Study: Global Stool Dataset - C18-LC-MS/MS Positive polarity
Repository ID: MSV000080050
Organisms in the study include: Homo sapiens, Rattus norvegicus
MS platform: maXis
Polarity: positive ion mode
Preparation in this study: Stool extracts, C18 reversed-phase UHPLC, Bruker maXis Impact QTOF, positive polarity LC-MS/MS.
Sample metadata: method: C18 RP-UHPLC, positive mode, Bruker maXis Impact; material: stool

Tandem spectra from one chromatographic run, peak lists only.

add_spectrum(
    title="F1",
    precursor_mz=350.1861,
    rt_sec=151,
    mz_values=np.array([156.076, 110.072, 187.144, 189.087, 269.160, 173.126, 142.122, 217.081, 143.118, 251.149, 129.102, 190.092, 188.148, 171.078, 169.138, 178.135, 237.136, 126.055]),
    intensity_values=np.array([100, 67, 54, 24, 16, 13, 10, 10, 9, 9, 9, 8, 7, 7, 7, 7, 7, 7])
)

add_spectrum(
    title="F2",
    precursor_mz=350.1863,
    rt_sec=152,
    mz_values=np.array([156.077, 110.071, 187.144, 189.086, 217.079, 269.158, 142.123, 157.081, 126.054, 143.117, 136.076, 129.101, 223.157, 101.073, 188.146, 251.150, 144.064, 171.078]),
    intensity_values=np.array([100, 73, 56, 24, 20, 17, 16, 11, 10, 10, 9, 7, 7, 6, 6, 6, 5, 5])
)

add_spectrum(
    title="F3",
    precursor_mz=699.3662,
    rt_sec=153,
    mz_values=np.array([156.075, 187.144, 269.162, 699.365, 217.079, 215.138, 413.205, 110.071, 696.241, 485.234, 217.125, 169.096, 364.098, 284.159, 371.165, 251.146, 431.217, 527.299]),
    intensity_values=np.array([100, 68, 67, 61, 42, 35, 23, 21, 20, 20, 18, 17, 16, 16, 15, 15, 15, 15])
)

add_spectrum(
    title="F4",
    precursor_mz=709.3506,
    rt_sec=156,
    mz_values=np.array([251.150, 350.220, 245.114, 465.244, 234.122, 709.347, 223.153, 466.248, 252.158, 283.064, 352.159, 596.263, 325.067, 353.163, 166.061, 258.108, 351.218, 301.070]),
    intensity_values=np.array([100, 43, 39, 37, 35, 34, 32, 27, 26, 24, 23, 22, 21, 16, 16, 14, 14, 13])
)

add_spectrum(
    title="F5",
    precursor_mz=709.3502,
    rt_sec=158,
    mz_values=np.array([251.149, 350.221, 465.241, 233.041, 283.060, 709.344, 110.071, 129.058, 234.119, 325.073, 252.148, 406.232, 466.243, 258.111, 185.089, 352.155, 596.262, 163.039]),
    intensity_values=np.array([100, 64, 58, 36, 31, 29, 18, 18, 17, 17, 17, 16, 16, 16, 15, 14, 14, 14])
)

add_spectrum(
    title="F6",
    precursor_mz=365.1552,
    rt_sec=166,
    mz_values=np.array([363.161, 365.156, 305.156, 303.085, 363.221, 158.091, 142.064, 169.133, 178.137, 188.065, 110.073, 130.053, 171.112, 178.116, 129.105, 200.138, 221.132, 156.080]),
    intensity_values=np.array([100, 61, 49, 23, 20, 19, 18, 17, 17, 15, 15, 15, 15, 15, 15, 14, 14, 14])
)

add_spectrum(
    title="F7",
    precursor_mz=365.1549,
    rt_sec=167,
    mz_values=np.array([363.163, 305.156, 365.156, 363.221, 110.071, 136.073, 129.101, 120.080, 175.117, 151.043, 121.084, 166.087, 201.115, 176.105, 159.089, 266.160, 158.094, 253.124]),
    intensity_values=np.array([100, 45, 14, 14, 14, 13, 11, 10, 9, 7, 7, 7, 7, 7, 6, 6, 6, 6])
)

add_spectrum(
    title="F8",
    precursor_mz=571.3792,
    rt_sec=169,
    mz_values=np.array([245.185, 246.188, 156.077, 110.072, 133.085, 327.201, 199.179, 132.100, 227.173, 136.076, 147.114, 228.137, 245.112, 230.147, 199.107, 360.149, 328.207, 247.107]),
    intensity_values=np.array([100, 16, 12, 12, 9, 8, 7, 6, 5, 4, 4, 4, 4, 3, 3, 3, 3, 3])
)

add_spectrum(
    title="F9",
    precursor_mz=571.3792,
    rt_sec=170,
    mz_values=np.array([245.185, 246.187, 156.076, 327.202, 187.105, 229.152, 110.071, 133.086, 183.109, 120.081, 155.080, 199.180, 227.173, 177.111, 288.117, 213.122, 173.122, 255.146]),
    intensity_values=np.array([100, 19, 18, 9, 7, 6, 6, 6, 6, 6, 6, 6, 5, 5, 5, 4, 4, 4])
)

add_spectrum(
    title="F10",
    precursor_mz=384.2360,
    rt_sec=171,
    mz_values=np.array([244.164, 341.217, 110.070, 156.076, 173.129, 129.103, 173.090, 147.112, 185.128, 287.150, 157.136, 120.082, 201.089, 175.119, 272.170, 215.134, 165.054, 226.155]),
    intensity_values=np.array([100, 94, 64, 52, 48, 29, 25, 24, 21, 21, 20, 19, 19, 18, 18, 18, 17, 17])
)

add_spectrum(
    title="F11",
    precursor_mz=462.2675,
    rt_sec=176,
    mz_values=np.array([110.071, 252.109, 221.080, 337.197, 365.188, 199.180, 218.150, 178.134, 195.086, 147.112, 224.114, 253.107, 120.080, 130.087, 201.120, 206.102, 129.103, 366.178]),
    intensity_values=np.array([100, 67, 59, 59, 40, 38, 28, 28, 26, 26, 22, 21, 21, 19, 19, 17, 16, 16])
)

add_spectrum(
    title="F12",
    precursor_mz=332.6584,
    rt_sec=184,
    mz_values=np.array([156.077, 136.076, 110.071, 235.119, 120.081, 253.130, 237.123, 174.091, 192.102, 137.079, 135.068, 119.050, 157.079, 111.074, 236.123, 238.125, 107.049, 193.099]),
    intensity_values=np.array([100, 60, 47, 28, 24, 21, 20, 17, 13, 7, 6, 6, 5, 5, 4, 4, 4, 4])
)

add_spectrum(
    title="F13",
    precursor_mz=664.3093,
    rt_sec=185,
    mz_values=np.array([253.129, 156.076, 237.123, 235.119, 664.308, 265.118, 254.131, 400.197, 110.071, 120.081, 157.079, 238.125, 266.120, 236.121, 207.123, 245.129, 166.059, 401.199]),
    intensity_values=np.array([100, 58, 50, 44, 23, 22, 16, 12, 11, 9, 7, 6, 6, 5, 4, 4, 3, 3])
)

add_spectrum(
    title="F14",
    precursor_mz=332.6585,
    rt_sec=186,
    mz_values=np.array([156.077, 136.075, 110.072, 120.081, 235.118, 237.124, 253.129, 174.091, 192.101, 135.068, 157.080, 137.078, 207.122, 119.049, 236.121, 193.098, 107.049, 166.061]),
    intensity_values=np.array([100, 83, 62, 30, 26, 21, 21, 19, 14, 9, 8, 7, 6, 6, 6, 5, 5, 4])
)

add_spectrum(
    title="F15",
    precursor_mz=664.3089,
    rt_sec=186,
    mz_values=np.array([253.129, 156.077, 237.123, 235.119, 265.116, 664.311, 110.071, 254.132, 400.197, 120.080, 157.078, 207.123, 266.119, 382.187, 236.119, 238.125, 305.181, 101.070]),
    intensity_values=np.array([100, 67, 41, 33, 26, 21, 18, 15, 15, 11, 7, 7, 6, 6, 6, 5, 5, 5])
)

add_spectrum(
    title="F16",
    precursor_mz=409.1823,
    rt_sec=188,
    mz_values=np.array([409.183, 120.081, 129.102, 136.076, 211.107, 197.165, 169.133, 147.076, 156.075, 205.095, 250.165, 146.062, 110.071, 219.151, 133.057, 213.083, 230.138, 201.127]),
    intensity_values=np.array([100, 10, 10, 9, 7, 6, 6, 5, 5, 5, 5, 5, 4, 4, 4, 4, 4, 4])
)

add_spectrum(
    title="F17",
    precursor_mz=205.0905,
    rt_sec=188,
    mz_values=np.array([145.017, 161.064, 189.043, 163.027, 139.051, 183.078, 120.080, 100.991, 126.042, 119.001, 98.975, 187.030, 190.045, 103.053, 146.022, 182.043, 174.075, 133.014]),
    intensity_values=np.array([100, 81, 70, 56, 50, 38, 34, 19, 18, 12, 12, 11, 10, 10, 10, 10, 10, 10])
)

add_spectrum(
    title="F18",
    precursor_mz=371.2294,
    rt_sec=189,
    mz_values=np.array([133.086, 177.112, 205.091, 120.079, 139.039, 129.101, 169.095, 110.071, 134.091, 196.141, 130.088, 210.087, 178.125, 144.047, 352.125, 89.061, 175.121, 209.096]),
    intensity_values=np.array([100, 42, 24, 13, 12, 10, 8, 8, 7, 7, 7, 6, 6, 6, 6, 5, 5, 5])
)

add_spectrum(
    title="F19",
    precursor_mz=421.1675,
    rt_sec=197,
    mz_values=np.array([421.168, 363.162, 364.164, 110.072, 305.156, 136.076, 120.081, 129.102, 159.090, 306.161, 365.169, 203.100, 204.102, 138.093, 200.139, 375.163, 236.132, 129.062]),
    intensity_values=np.array([100, 64, 9, 6, 5, 4, 4, 4, 3, 2, 2, 2, 2, 2, 2, 2, 2, 2])
)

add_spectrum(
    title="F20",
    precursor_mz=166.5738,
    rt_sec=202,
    mz_values=np.array([136.055, 148.055, 163.066, 135.048, 155.060, 161.027, 116.049, 128.049, 132.023, 109.044, 134.039, 133.031, 161.050, 160.044, 107.029, 158.039, 137.058, 147.045]),
    intensity_values=np.array([100, 82, 72, 50, 37, 36, 33, 28, 21, 20, 19, 18, 16, 12, 11, 10, 10, 9])
)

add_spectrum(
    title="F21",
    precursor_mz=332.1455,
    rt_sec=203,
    mz_values=np.array([245.110, 314.132, 332.142, 288.152, 231.058, 204.070, 205.077, 203.062, 315.133, 231.093, 246.112, 268.145, 289.154, 232.060, 191.061, 189.046, 286.135, 294.124]),
    intensity_values=np.array([100, 99, 79, 63, 62, 34, 28, 27, 26, 22, 18, 14, 13, 12, 10, 8, 7, 6])
)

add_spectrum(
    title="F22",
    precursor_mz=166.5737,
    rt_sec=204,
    mz_values=np.array([136.055, 163.066, 148.055, 155.060, 135.047, 132.025, 116.049, 161.026, 128.049, 161.050, 109.044, 134.039, 133.033, 158.039, 149.058, 107.028, 162.040, 160.044]),
    intensity_values=np.array([100, 71, 64, 46, 44, 29, 28, 28, 26, 20, 20, 17, 15, 15, 12, 10, 10, 10])
)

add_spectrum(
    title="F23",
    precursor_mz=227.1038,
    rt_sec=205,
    mz_values=np.array([145.016, 189.043, 207.054, 161.064, 163.028, 139.051, 183.076, 100.991, 205.091, 181.037, 227.102, 143.001, 152.060, 124.991, 104.031, 126.042, 190.045, 167.020]),
    intensity_values=np.array([100, 79, 75, 57, 51, 45, 45, 44, 35, 21, 19, 16, 16, 15, 14, 14, 14, 13])
)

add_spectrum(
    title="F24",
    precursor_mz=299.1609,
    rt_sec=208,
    mz_values=np.array([278.058, 293.081, 295.096, 147.124, 263.070, 267.101, 294.084, 235.075, 173.103, 207.080, 279.060, 277.086, 201.054, 265.083, 234.067, 250.063, 296.098, 130.097]),
    intensity_values=np.array([100, 90, 55, 45, 23, 21, 21, 20, 20, 16, 16, 14, 13, 11, 10, 9, 9, 9])
)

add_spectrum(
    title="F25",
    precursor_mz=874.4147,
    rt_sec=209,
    mz_values=np.array([401.202, 213.087, 284.124, 402.205, 874.412, 456.207, 502.249, 383.193, 286.139, 343.122, 355.161, 474.218, 553.261, 385.171, 304.150, 411.186, 373.171, 739.323]),
    intensity_values=np.array([100, 18, 17, 17, 16, 14, 10, 9, 7, 6, 6, 6, 5, 5, 5, 4, 4, 4])
)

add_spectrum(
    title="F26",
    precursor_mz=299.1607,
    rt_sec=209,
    mz_values=np.array([278.057, 293.081, 295.095, 147.124, 173.103, 235.074, 267.102, 279.060, 277.085, 207.079, 294.083, 296.098, 130.097, 265.085, 263.070, 252.075, 217.063, 250.063]),
    intensity_values=np.array([100, 94, 68, 58, 36, 36, 30, 29, 23, 21, 21, 21, 20, 19, 19, 19, 17, 16])
)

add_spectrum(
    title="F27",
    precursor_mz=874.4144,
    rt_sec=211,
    mz_values=np.array([401.203, 213.087, 874.409, 402.206, 284.124, 286.138, 553.257, 456.206, 326.099, 757.333, 502.254, 385.174, 304.149, 457.207, 343.121, 258.146, 355.159, 411.187]),
    intensity_values=np.array([100, 20, 14, 14, 13, 8, 7, 6, 6, 5, 5, 5, 5, 5, 5, 5, 5, 4])
)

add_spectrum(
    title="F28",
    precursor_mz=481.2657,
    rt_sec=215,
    mz_values=np.array([481.267, 249.117]),
    intensity_values=np.array([100, 2])
)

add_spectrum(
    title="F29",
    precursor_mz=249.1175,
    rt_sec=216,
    mz_values=np.array([145.017, 189.043, 207.054, 233.070, 163.027, 161.065, 227.102, 205.091, 100.991, 139.051, 249.117, 183.077, 181.038, 190.048, 152.059, 146.019, 225.065, 174.073]),
    intensity_values=np.array([100, 99, 79, 79, 69, 51, 49, 45, 39, 37, 36, 31, 15, 10, 10, 9, 8, 8])
)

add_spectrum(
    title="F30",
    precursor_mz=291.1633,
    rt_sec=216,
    mz_values=np.array([278.058, 157.108, 235.075, 131.129, 267.101, 263.070, 279.060, 277.085, 207.080, 114.103, 252.078, 201.054, 265.085, 250.062, 262.062, 98.060, 236.079, 175.039]),
    intensity_values=np.array([100, 36, 32, 29, 28, 22, 21, 19, 18, 17, 12, 11, 11, 10, 10, 9, 9, 9])
)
